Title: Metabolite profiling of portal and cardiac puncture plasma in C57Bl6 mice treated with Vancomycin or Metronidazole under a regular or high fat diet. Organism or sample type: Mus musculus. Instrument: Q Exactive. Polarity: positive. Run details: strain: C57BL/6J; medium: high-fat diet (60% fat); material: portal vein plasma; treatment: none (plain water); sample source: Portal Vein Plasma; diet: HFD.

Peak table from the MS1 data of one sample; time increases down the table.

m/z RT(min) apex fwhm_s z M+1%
293.211 8.66 2.7e5 4 2 31
256.211 8.66 1.7e6 4 1 13
104.070 8.66 2.9e6 4 1 4
284.206 8.66 8.6e5 5 - -
585.355 8.66 2.7e5 7 - -
261.142 8.67 7.0e5 4 1 14
128.018 8.68 2.9e6 2 - -
94.045 8.68 5.9e5 2 - -
192.061 8.69 1.6e6 5 1 11
169.045 8.69 2.0e6 5 1 4
265.014 8.69 8.2e5 3 1 28
276.117 8.69 5.1e5 4 1 14
129.019 8.69 4.4e5 5 1 10
112.006 8.70 5.3e5 5 - -
241.998 8.70 4.7e5 3 1 26
170.045 8.70 2.6e5 4 - -
85.028 8.70 4.6e5 3 - -
111.009 8.70 4.3e5 5 1 7
82.537 8.70 2.5e5 4 - -
153.038 8.70 2.4e5 5 - -
146.029 8.71 2.5e5 5 - -
244.211 8.71 2.0e6 4 - -
181.987 8.71 2.6e5 9 - -
114.558 8.71 2.1e5 4 - -
308.071 8.71 2.0e5 5 - -
205.120 8.72 9.6e5 3 - -
226.103 8.72 5.7e5 4 - -
562.339 8.72 3.3e5 6 - -
245.214 8.72 2.3e5 4 - -
145.049 8.73 5.0e5 4 - -
75.099 8.73 3.2e5 39 - -
100.111 8.73 2.7e5 21 - -
239.147 8.73 2.5e5 44 - -
354.009 8.73 2.3e5 5 - -
110.008 8.74 1.4e6 1 - -
330.146 8.75 6.9e5 4 1 16
129.065 8.75 3.2e5 4 - -
306.152 8.75 3.2e5 4 - -
196.153 8.75 2.4e5 24 - -
248.147 8.76 1.1e6 4 1 15
606.867 8.76 8.8e5 6 2 38
370.997 8.76 4.7e5 4 1 15
353.007 8.76 3.0e5 4 - -
145.169 8.76 2.9e5 89 - -
110.008 8.77 7.5e5 2 - -
161.091 8.77 3.3e5 3 - -
102.127 8.77 7.0e5 9 - -
272.206 8.77 2.4e5 5 1 19
166.052 8.78 2.0e6 3 1 6
262.163 8.78 2.0e6 3 1 14
606.365 8.79 1.2e6 7 - -
292.719 8.79 2.0e5 3 2 33
128.018 8.79 6.9e5 5 - -
188.034 8.79 3.5e5 4 - -
162.111 8.79 1.7e6 1 - -
159.075 8.79 1.7e6 4 1 7
131.081 8.80 4.2e5 3 1 8
102.127 8.81 6.3e5 2 1 8
221.168 8.83 2.4e5 4 - -
125.985 8.84 8.4e5 1 - -
428.279 8.85 4.2e5 4 2 48
358.151 8.85 3.2e5 2 - -
176.102 8.85 2.4e5 3 - -
132.076 8.86 9.3e5 3 1 5
584.854 8.86 2.9e5 3 - -
239.062 8.87 2.3e6 3 1 11
162.101 8.87 9.8e5 4 - -
455.135 8.87 2.9e5 2 - -
255.036 8.87 1.3e6 2 1 10
584.352 8.87 3.1e5 6 - -
189.086 8.87 1.7e6 5 1 8
339.109 8.87 2.8e5 3 - -
261.044 8.87 2.1e5 5 - -
213.122 8.88 2.9e5 3 - -
248.147 8.88 1.7e6 5 - -
629.380 8.88 4.1e5 7 - -
323.215 8.89 6.4e5 3 - -
171.075 8.89 2.5e5 4 - -
273.037 8.89 2.6e5 3 - -
163.109 8.90 1.9e6 5 - -
628.879 8.90 8.9e5 6 - -
347.010 8.90 3.1e5 4 - -
142.025 8.90 6.2e5 10 - -
103.038 8.90 2.0e5 3 - -
184.093 8.91 1.5e6 4 1 6
296.053 8.91 6.7e5 3 - -
122.546 8.91 5.7e5 6 - -
249.151 8.91 2.6e5 4 - -
628.377 8.91 1.2e6 7 - -
152.946 8.92 6.1e5 9 - -
129.978 8.92 3.1e5 7 - -
300.200 8.92 2.4e5 1 - -
214.916 8.92 2.3e5 3 - -
171.004 8.92 2.5e5 9 - -
111.038 8.92 6.0e5 6 - -
255.942 8.92 4.5e5 3 - -
90.525 8.92 2.2e5 2 - -
220.933 8.92 2.1e5 4 - -
629.880 8.92 2.0e5 2 - -
217.103 8.92 2.0e5 9 - -
